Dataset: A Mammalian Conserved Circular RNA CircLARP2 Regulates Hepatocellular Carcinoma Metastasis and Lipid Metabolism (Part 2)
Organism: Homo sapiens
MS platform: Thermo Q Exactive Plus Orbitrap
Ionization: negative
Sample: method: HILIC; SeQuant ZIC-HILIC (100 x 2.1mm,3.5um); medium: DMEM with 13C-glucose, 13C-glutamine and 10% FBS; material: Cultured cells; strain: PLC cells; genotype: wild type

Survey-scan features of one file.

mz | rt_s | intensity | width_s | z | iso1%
623.183 | 40 | 2.0e5 | 2 | - | -
119.035 | 40 | 1.7e5 | 4 | - | -
152.883 | 40 | 5.9e5 | 2 | - | -
180.859 | 40 | 2.4e5 | 6 | - | -
195.080 | 40 | 2.3e5 | 3 | - | -
159.845 | 40 | 2.3e5 | 5 | - | -
168.944 | 40 | 4.2e5 | 3 | - | -
118.030 | 40 | 3.9e5 | 87 | - | -
252.777 | 40 | 3.7e5 | 3 | - | -
265.042 | 40 | 2.4e5 | 7 | - | -
168.832 | 40 | 2.1e5 | 5 | - | -
296.056 | 40 | 2.0e5 | 7 | - | -
171.006 | 40 | 2.4e5 | 5 | - | -
170.847 | 41 | 4.8e5 | 4 | - | -
289.743 | 41 | 1.8e5 | 3 | - | -
253.843 | 41 | 1.7e5 | 1 | - | -
116.928 | 41 | 7.5e5 | 4 | - | -
177.845 | 41 | 6.8e5 | 7 | - | -
168.850 | 41 | 3.8e5 | 4 | 1 | 19
203.844 | 41 | 3.1e5 | 7 | - | -
150.886 | 41 | 3.0e5 | 1 | - | -
179.842 | 42 | 7.4e5 | 6 | - | -
165.844 | 42 | 4.6e5 | 6 | - | -
439.684 | 42 | 3.6e5 | 6 | - | -
348.667 | 42 | 3.6e5 | 3 | - | -
211.831 | 42 | 2.1e5 | 7 | - | -
288.712 | 42 | 2.0e5 | 3 | - | -
411.653 | 42 | 2.0e5 | 2 | - | -
413.649 | 42 | 1.8e5 | 2 | - | -
129.867 | 42 | 5.0e5 | 3 | - | -
346.670 | 42 | 3.5e5 | 4 | - | -
123.878 | 42 | 2.8e5 | 4 | - | -
168.949 | 42 | 1.8e5 | 5 | - | -
136.910 | 42 | 7.2e5 | 2 | - | -
441.681 | 42 | 3.8e5 | 6 | - | -
317.111 | 43 | 1.0e6 | 2 | - | -
110.985 | 43 | 9.5e5 | 3 | - | -
318.115 | 43 | 4.1e5 | 2 | 1 | 31
312.095 | 43 | 2.8e5 | 2 | 1 | 27
271.106 | 43 | 2.3e5 | 2 | - | -
